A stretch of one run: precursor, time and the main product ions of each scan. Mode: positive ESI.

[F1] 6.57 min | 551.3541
551.355|999;
186.088|128;
184.886|120;
362.306|111;
199.090|98;
238.944|92;
307.187|82;
416.813|82;
211.141|70;
362.865|70

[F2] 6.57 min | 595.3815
595.383|999;
252.877|590;
320.871|234;
200.953|178;
184.891|156;
158.962|154;
534.989|146;
250.887|144;
592.406|141;
481.178|122

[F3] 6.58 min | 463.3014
463.302|999;
120.987|197;
212.153|184;
291.156|117;
364.865|105;
406.315|85;
191.029|80;
280.873|75;
460.326|65;
461.366|62

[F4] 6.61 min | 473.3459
473.343|999;
200.953|419;
356.281|103;
321.235|87;
283.264|85;
338.199|85;
403.280|81;
433.357|79;
416.323|75;
471.350|75

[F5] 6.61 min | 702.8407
226.952|999;
158.963|184;
362.928|115;
365.270|97;
264.926|94;
301.013|83;
345.245|81;
200.948|78;
268.815|78;
393.243|77

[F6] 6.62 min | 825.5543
825.553|999;
216.941|385;
226.953|320;
158.965|317;
352.918|132;
420.897|120;
200.952|106;
483.864|106;
394.917|94;
446.903|92

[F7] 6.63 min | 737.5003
737.502|999;
158.962|124;
400.904|99;
200.948|88;
437.194|87;
90.976|77;
264.935|68;
226.951|65;
286.963|55;
371.806|54

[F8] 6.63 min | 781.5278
781.522|999;
446.905|164;
226.953|154;
378.913|102;
158.965|99;
472.901|83;
86.095|77;
737.518|76;
524.217|71;
310.924|70

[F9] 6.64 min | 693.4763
693.476|999;
90.977|130;
158.965|77;
360.334|73;
346.783|65;
226.954|63;
352.899|55;
200.954|50;
490.932|48;
165.051|43

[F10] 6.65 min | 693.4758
693.474|999;
226.951|282;
200.955|135;
216.920|118;
362.930|105;
180.120|97;
352.921|91;
336.936|85;
364.220|82;
690.495|82

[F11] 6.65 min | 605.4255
605.425|999;
200.951|595;
158.963|81;
372.923|72;
226.952|67;
200.893|65;
336.930|62;
603.401|58;
128.955|57;
285.104|53

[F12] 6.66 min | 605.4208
605.425|999;
200.953|582;
336.922|149;
264.931|63;
252.868|46;
199.003|40;
307.162|37;
544.386|37;
415.242|36;
123.042|31

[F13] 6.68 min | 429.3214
429.320|999;
90.976|271;
158.967|180;
226.950|59;
426.453|46;
427.227|33;
160.966|29;
361.250|29;
222.971|29;
415.273|29

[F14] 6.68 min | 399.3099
399.311|999;
128.957|107;
240.277|105;
284.260|81;
125.098|79;
297.146|76;
187.068|73;
193.986|73;
130.978|56;
323.210|56

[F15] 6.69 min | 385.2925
385.291|999;
184.891|334;
304.980|93;
289.044|71;
341.362|68;
252.878|66;
170.953|63;
282.185|63;
265.018|56;
309.195|56

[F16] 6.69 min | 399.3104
397.300|999;
381.144|943;
339.162|924;
186.891|830;
281.051|773;
191.180|698;
219.000|698;
262.866|641;
360.242|509;
342.105|377

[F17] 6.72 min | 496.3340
226.950|999;
90.976|666;
496.336|616;
158.965|326;
184.886|138;
250.177|98;
228.959|91;
493.283|85;
361.314|80;
83.057|75

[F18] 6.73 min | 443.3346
443.335|999;
184.118|130;
123.081|101;
184.978|101;
389.304|88;
231.184|83;
243.027|77;
313.019|71;
264.856|69;
379.172|69

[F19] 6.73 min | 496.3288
226.954|999;
90.977|944;
158.965|683;
496.328|126;
226.889|103;
309.137|99;
493.276|91;
493.217|90;
240.280|88;
283.276|86

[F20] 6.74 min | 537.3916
200.954|999;
256.263|364;
537.393|150;
311.296|148;
102.093|121;
158.964|121;
283.264|121;
90.978|116;
228.239|105;
284.268|93

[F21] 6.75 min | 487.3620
487.357|999;
216.921|247;
228.235|159;
484.470|159;
87.109|105;
189.063|103;
283.252|103;
485.375|80;
256.270|78;
257.270|78

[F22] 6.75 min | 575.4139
575.409|999;
200.952|215;
437.266|115;
410.100|110;
499.316|90;
504.969|89;
283.106|84;
292.141|72;
339.191|72;
254.902|69

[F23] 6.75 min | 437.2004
437.195|999;
184.889|330;
90.978|300;
214.977|127;
261.136|123;
299.132|114;
435.300|96;
159.119|80;
252.870|80;
303.230|73

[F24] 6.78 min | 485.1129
485.117|999;
437.271|294;
438.267|282;
90.977|262;
283.266|249;
226.948|138;
80.948|123;
105.036|123;
348.108|111;
228.243|108

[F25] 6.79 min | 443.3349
443.337|999;
128.957|152;
262.866|79;
80.947|58;
156.964|54;
167.047|54;
179.044|54;
184.888|53;
378.245|49;
441.284|49

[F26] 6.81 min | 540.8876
200.952|999;
256.265|283;
407.243|230;
311.298|225;
257.266|224;
336.930|108;
294.865|82;
284.295|74;
293.189|70;
538.401|70

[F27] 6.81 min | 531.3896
531.388|999;
283.266|668;
158.966|163;
226.955|159;
190.969|94;
189.008|88;
264.260|76;
273.096|67;
328.882|66;
281.042|60

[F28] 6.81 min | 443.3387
443.336|999;
90.975|109;
170.968|107;
175.038|107;
376.312|107;
377.253|107;
373.182|87;
150.050|82;
441.442|82;
240.854|80

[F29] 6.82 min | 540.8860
200.952|999;
256.266|208;
311.300|175;
407.245|154;
283.265|128;
336.922|103;
158.967|87;
226.875|71;
257.268|62;
284.267|62

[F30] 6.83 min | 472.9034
200.953|999;
471.338|155;
226.960|104;
429.207|104;
194.114|102;
254.900|91;
182.893|84;
109.107|77;
132.985|75;
419.231|75

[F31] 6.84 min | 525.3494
525.349|999;
184.891|386;
252.880|323;
283.269|213;
158.966|154;
522.598|135;
253.874|124;
523.598|107;
270.256|105;
256.260|103

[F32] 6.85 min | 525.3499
525.351|999;
522.607|169;
320.863|125;
252.877|119;
283.266|101;
250.885|73;
179.119|58;
323.171|57;
90.974|54;
435.317|52

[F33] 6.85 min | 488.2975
488.304|999;
216.926|322;
80.948|264;
226.955|233;
90.976|149;
432.228|143;
284.812|123;
236.082|106;
215.074|104;
268.144|104

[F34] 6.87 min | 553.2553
553.255|999;
550.630|151;
551.638|124;
90.977|46;
226.954|40;
419.183|34;
298.335|27;
500.284|25;
437.256|25;
551.361|23

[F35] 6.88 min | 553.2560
553.256|999;
550.629|382;
419.191|136;
551.627|84;
420.185|57;
216.927|41;
123.113|35;
80.949|28;
128.957|27;
284.269|27

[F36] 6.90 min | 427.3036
90.976|999;
427.306|693;
158.963|477;
226.950|237;
425.297|149;
189.017|74;
121.101|68;
361.232|50;
422.864|47;
149.131|42

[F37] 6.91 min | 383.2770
383.275|999;
184.891|165;
344.225|119;
182.894|99;
262.125|89;
80.948|83;
177.014|83;
355.261|81;
221.920|72;
120.986|66

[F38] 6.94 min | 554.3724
554.371|999;
551.635|389;
226.953|313;
216.926|130;
551.319|128;
90.976|120;
551.271|94;
313.179|88;
211.059|75;
552.649|73

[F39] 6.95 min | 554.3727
554.369|999;
551.625|87;
551.318|79;
80.947|71;
552.633|64;
226.948|52;
552.363|47;
158.963|45;
238.925|44;
552.309|42

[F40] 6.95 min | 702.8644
226.952|999;
158.964|352;
90.976|140;
362.923|94;
430.911|55;
200.952|35;
430.349|32;
362.854|25;
430.836|25;
633.454|24

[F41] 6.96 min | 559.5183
559.516|999;
357.145|103;
90.974|101;
226.955|97;
200.949|67;
158.962|58;
557.344|45;
552.846|42;
557.402|42;
284.806|37

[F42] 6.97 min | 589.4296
589.430|999;
184.890|465;
252.874|376;
320.871|199;
555.381|160;
279.160|120;
200.950|119;
363.252|101;
422.271|97;
556.948|97

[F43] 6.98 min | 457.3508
457.349|999;
184.890|497;
455.286|97;
252.875|81;
171.006|69;
212.101|69;
412.181|69;
372.161|66;
229.238|60;
237.110|57

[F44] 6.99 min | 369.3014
369.300|999;
184.888|280;
186.894|120;
128.959|111;
255.137|105;
174.993|101;
80.945|78;
243.007|78;
262.867|72;
339.204|59

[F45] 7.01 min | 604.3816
604.383|999;
200.952|248;
548.317|136;
602.365|69;
549.321|55;
226.947|27;
474.244|20;
475.272|13;
547.307|11;
600.348|11

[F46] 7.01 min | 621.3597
621.361|999;
540.005|919;
558.014|518;
477.995|501;
475.996|343;
393.974|238;
158.966|201;
331.957|189;
415.973|168;
521.310|159

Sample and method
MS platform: maXis
Time: 72 h anaerobic incubation
Method: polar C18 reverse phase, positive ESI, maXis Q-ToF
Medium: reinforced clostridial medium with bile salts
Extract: methanol
Strain: Propionibacterium acnes HL043PA1
Run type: medium control
Title: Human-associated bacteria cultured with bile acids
